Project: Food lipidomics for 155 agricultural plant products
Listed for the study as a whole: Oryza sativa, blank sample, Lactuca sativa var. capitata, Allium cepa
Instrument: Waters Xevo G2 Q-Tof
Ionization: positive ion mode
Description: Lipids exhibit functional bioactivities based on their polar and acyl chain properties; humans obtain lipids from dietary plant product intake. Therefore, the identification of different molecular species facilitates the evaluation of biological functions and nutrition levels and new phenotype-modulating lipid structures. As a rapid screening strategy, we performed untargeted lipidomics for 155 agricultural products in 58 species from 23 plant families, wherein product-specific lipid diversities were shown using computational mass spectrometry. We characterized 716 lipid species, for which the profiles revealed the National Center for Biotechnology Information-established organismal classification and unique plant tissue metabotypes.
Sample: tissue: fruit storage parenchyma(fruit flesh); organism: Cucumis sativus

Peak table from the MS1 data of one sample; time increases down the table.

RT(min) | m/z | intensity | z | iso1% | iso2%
11.16 | 170.134 | 1.2e3 | - | - | -
11.16 | 279.169 | 3.4e2 | - | - | -
11.16 | 155.123 | 6.9e2 | - | - | -
11.16 | 171.133 | 5.8e2 | - | - | -
11.16 | 111.095 | 4.3e2 | - | - | -
11.16 | 872.588 | 3.2e2 | - | - | -
11.17 | 712.493 | 6.1e2 | - | - | -
11.17 | 151.121 | 3.5e2 | - | - | -
11.17 | 183.154 | 4.9e2 | - | - | -
11.18 | 158.153 | 6.1e2 | - | - | -
11.18 | 689.499 | 5.6e2 | - | - | -
11.18 | 251.188 | 3.8e2 | - | - | -
11.18 | 188.958 | 1.1e3 | - | - | -
11.18 | 125.110 | 6.8e2 | - | - | -
11.19 | 151.125 | 6.4e2 | - | - | -
11.19 | 114.094 | 4.6e2 | - | - | -
11.19 | 427.382 | 4.5e2 | - | - | -
11.19 | 714.500 | 4.0e2 | - | - | -
11.20 | 155.118 | 6.6e2 | - | - | -
11.20 | 392.290 | 4.3e2 | - | - | -
11.20 | 111.091 | 6.1e2 | - | - | -
11.20 | 338.345 | 5.0e2 | - | - | -
11.20 | 717.457 | 4.9e2 | - | - | -
11.21 | 688.485 | 6.5e2 | - | - | -
11.21 | 301.214 | 6.3e2 | - | - | -
11.21 | 167.034 | 4.0e2 | - | - | -
11.21 | 428.384 | 3.4e2 | - | - | -
11.21 | 695.455 | 3.2e2 | - | - | -
11.22 | 392.286 | 4.8e2 | - | - | -
11.22 | 114.092 | 4.1e2 | - | - | -
11.23 | 139.124 | 6.1e2 | - | - | -
11.23 | 450.354 | 7.3e2 | - | - | -
11.23 | 171.145 | 7.1e2 | - | - | -
11.23 | 227.169 | 3.7e2 | - | - | -
11.23 | 690.538 | 4.8e2 | - | - | -
11.24 | 155.122 | 4.8e2 | - | - | -
11.25 | 156.139 | 4.2e2 | - | - | -
11.26 | 427.375 | 5.6e2 | - | - | -
11.26 | 129.069 | 3.9e2 | - | - | -
11.26 | 871.577 | 4.0e2 | - | - | -
11.27 | 128.108 | 1.2e3 | - | - | -
11.27 | 155.117 | 6.4e2 | - | - | -
11.28 | 871.589 | 6.4e2 | - | - | -
11.28 | 158.155 | 3.6e2 | - | - | -
11.29 | 199.173 | 3.7e2 | - | - | -
11.29 | 714.527 | 4.0e2 | - | - | -
11.29 | 207.162 | 3.9e2 | - | - | -
11.29 | 184.150 | 3.3e2 | - | - | -
11.29 | 190.959 | 1.3e3 | - | - | -
11.30 | 714.506 | 6.4e2 | 1 | 73 | -
11.30 | 207.158 | 5.7e2 | - | - | -
11.30 | 301.214 | 4.5e2 | - | - | -
11.30 | 715.419 | 4.2e2 | - | - | -
11.31 | 137.111 | 3.6e2 | - | - | -
11.32 | 199.170 | 4.2e2 | - | - | -
11.32 | 871.593 | 3.6e2 | - | - | -
11.32 | 1006.910 | 3.5e2 | - | - | -
11.32 | 188.959 | 1.2e3 | - | - | -
11.32 | 392.283 | 9.0e2 | - | - | -
11.32 | 171.150 | 6.5e2 | - | - | -
11.32 | 693.455 | 4.5e2 | - | - | -
11.32 | 158.153 | 4.4e2 | - | - | -
11.33 | 139.123 | 7.7e2 | - | - | -
11.33 | 301.220 | 7.6e2 | - | - | -
11.33 | 142.125 | 3.8e2 | - | - | -
11.33 | 690.506 | 6.8e2 | - | - | -
11.33 | 129.103 | 5.7e2 | - | - | -
11.33 | 114.091 | 5.6e2 | - | - | -
11.34 | 137.106 | 5.3e2 | - | - | -
11.34 | 712.483 | 4.8e2 | - | - | -
11.34 | 129.068 | 4.1e2 | - | - | -
11.34 | 129.100 | 3.7e2 | - | - | -
11.35 | 712.506 | 4.0e2 | - | - | -
11.35 | 1006.902 | 7.3e2 | - | - | -
11.35 | 279.162 | 4.5e2 | - | - | -
11.36 | 427.381 | 6.3e2 | - | - | -
11.36 | 338.348 | 4.8e2 | - | - | -
11.36 | 149.935 | 1.0e3 | - | - | -
11.36 | 690.522 | 3.3e2 | - | - | -
11.36 | 170.155 | 3.4e2 | - | - | -
11.37 | 714.504 | 7.8e2 | - | - | -
11.37 | 688.486 | 6.2e2 | - | - | -
11.37 | 183.150 | 1.1e3 | - | - | -
11.37 | 690.477 | 3.5e2 | - | - | -
11.38 | 1007.895 | 5.8e2 | - | - | -
11.38 | 114.095 | 5.1e2 | - | - | -
11.38 | 207.167 | 4.5e2 | - | - | -
11.38 | 689.499 | 4.2e2 | - | - | -
11.38 | 156.136 | 3.8e2 | - | - | -
11.38 | 190.958 | 9.8e2 | - | - | -
11.38 | 137.108 | 3.9e2 | - | - | -
11.39 | 716.510 | 3.9e2 | - | - | -
11.39 | 171.152 | 4.1e2 | - | - | -
11.40 | 149.025 | 1.0e3 | - | - | -
11.40 | 279.161 | 3.7e2 | - | - | -
11.40 | 237.110 | 3.4e2 | - | - | -
11.40 | 114.093 | 7.2e2 | - | - | -
11.40 | 717.425 | 5.2e2 | - | - | -
11.40 | 167.034 | 5.1e2 | - | - | -
11.41 | 142.126 | 5.2e2 | - | - | -
11.42 | 690.511 | 5.9e2 | - | - | -
11.42 | 392.295 | 5.8e2 | - | - | -
11.42 | 171.138 | 5.5e2 | - | - | -
11.42 | 689.505 | 4.0e2 | - | - | -
11.44 | 688.483 | 7.1e2 | - | - | -
11.44 | 716.506 | 3.7e2 | - | - | -
11.45 | 450.353 | 7.2e2 | - | - | -
11.45 | 713.495 | 6.5e2 | - | - | -
11.46 | 129.103 | 7.8e2 | - | - | -
11.47 | 450.363 | 3.9e2 | - | - | -
11.47 | 153.138 | 3.7e2 | - | - | -
11.48 | 392.288 | 6.4e2 | - | - | -
11.48 | 228.200 | 3.8e2 | - | - | -
11.48 | 251.191 | 3.2e2 | - | - | -
11.48 | 689.488 | 3.2e2 | - | - | -
11.48 | 199.167 | 4.0e2 | - | - | -
11.49 | 199.171 | 4.7e2 | - | - | -
11.50 | 139.049 | 4.8e2 | - | - | -
11.50 | 171.141 | 4.1e2 | - | - | -
11.50 | 129.106 | 3.8e2 | - | - | -
11.50 | 427.373 | 5.8e2 | - | - | -
11.50 | 114.097 | 3.3e2 | - | - | -
11.51 | 688.485 | 6.3e2 | - | - | -
11.51 | 158.152 | 5.6e2 | - | - | -
11.51 | 695.462 | 4.2e2 | - | - | -
11.51 | 170.153 | 3.5e2 | - | - | -
11.51 | 688.493 | 8.4e2 | 1 | 42 | -
11.52 | 758.586 | 3.2e2 | - | - | -
11.53 | 170.136 | 9.8e2 | - | - | -
11.53 | 128.105 | 5.9e2 | - | - | -
11.54 | 427.381 | 5.1e2 | - | - | -
11.54 | 279.160 | 4.4e2 | - | - | -
11.54 | 129.100 | 4.0e2 | - | - | -
11.54 | 165.139 | 3.7e2 | - | - | -
11.54 | 139.122 | 8.6e2 | - | - | -
11.54 | 125.107 | 5.3e2 | - | - | -
11.54 | 219.177 | 4.4e2 | - | - | -
11.54 | 338.340 | 4.0e2 | - | - | -
11.55 | 871.576 | 3.2e2 | 1 | 84 | -
11.55 | 128.111 | 9.7e2 | - | - | -
11.56 | 155.118 | 6.2e2 | - | - | -
11.56 | 780.549 | 4.8e2 | - | - | -
11.56 | 207.162 | 4.2e2 | - | - | -
11.56 | 714.505 | 8.4e2 | - | - | -
11.57 | 129.105 | 7.3e2 | - | - | -
11.57 | 139.127 | 4.9e2 | - | - | -
11.57 | 710.460 | 4.5e2 | - | - | -
11.57 | 171.134 | 3.3e2 | - | - | -
11.57 | 156.140 | 5.4e2 | - | - | -
11.58 | 114.093 | 7.3e2 | - | - | -
11.58 | 301.216 | 4.5e2 | - | - | -
11.58 | 149.021 | 6.7e2 | - | - | -
11.58 | 392.291 | 6.6e2 | - | - | -
11.58 | 170.156 | 3.9e2 | - | - | -
11.58 | 137.112 | 3.4e2 | - | - | -
11.59 | 190.959 | 1.2e3 | - | - | -
11.59 | 427.376 | 6.8e2 | - | - | -
11.59 | 156.143 | 3.9e2 | - | - | -
11.59 | 125.110 | 6.1e2 | - | - | -
11.59 | 199.167 | 4.6e2 | - | - | -
11.60 | 171.150 | 6.2e2 | - | - | -
11.60 | 128.107 | 8.8e2 | - | - | -
11.60 | 171.147 | 4.9e2 | - | - | -
11.60 | 171.138 | 4.3e2 | - | - | -
11.61 | 671.460 | 4.3e2 | - | - | -
11.61 | 712.488 | 6.8e2 | - | - | -
11.62 | 158.155 | 4.6e2 | - | - | -
11.62 | 392.288 | 6.6e2 | - | - | -
11.63 | 436.344 | 3.8e2 | - | - | -
11.64 | 301.218 | 6.4e2 | 1 | 34 | -
11.64 | 155.122 | 6.1e2 | - | - | -
11.64 | 151.095 | 4.5e2 | - | - | -
11.64 | 199.175 | 3.3e2 | - | - | -
11.64 | 301.215 | 5.0e2 | - | - | -
11.65 | 149.932 | 1.3e3 | - | - | -
11.65 | 714.508 | 4.8e2 | - | - | -
11.65 | 338.349 | 3.3e2 | - | - | -
11.65 | 427.382 | 4.4e2 | - | - | -
11.66 | 871.576 | 5.6e2 | - | - | -
11.66 | 114.094 | 4.4e2 | - | - | -
11.66 | 151.124 | 8.0e2 | - | - | -
11.66 | 690.485 | 4.8e2 | - | - | -
11.67 | 128.108 | 1.2e3 | - | - | -
11.67 | 690.515 | 6.5e2 | - | - | -
11.67 | 285.224 | 3.3e2 | - | - | -
11.67 | 149.929 | 1.0e3 | - | - | -
11.67 | 151.118 | 3.6e2 | - | - | -
11.68 | 228.195 | 4.8e2 | - | - | -
11.68 | 450.360 | 5.2e2 | - | - | -
11.68 | 279.159 | 4.0e2 | - | - | -
11.68 | 690.505 | 7.7e2 | - | - | -
11.68 | 171.142 | 7.2e2 | - | - | -
11.69 | 715.432 | 5.9e2 | - | - | -
11.69 | 207.164 | 5.0e2 | - | - | -
11.70 | 450.351 | 7.2e2 | - | - | -
11.70 | 712.475 | 5.5e2 | - | - | -
11.70 | 695.464 | 3.7e2 | - | - | -
11.70 | 137.110 | 3.7e2 | - | - | -
11.71 | 129.105 | 5.3e2 | - | - | -
11.71 | 717.447 | 3.8e2 | - | - | -
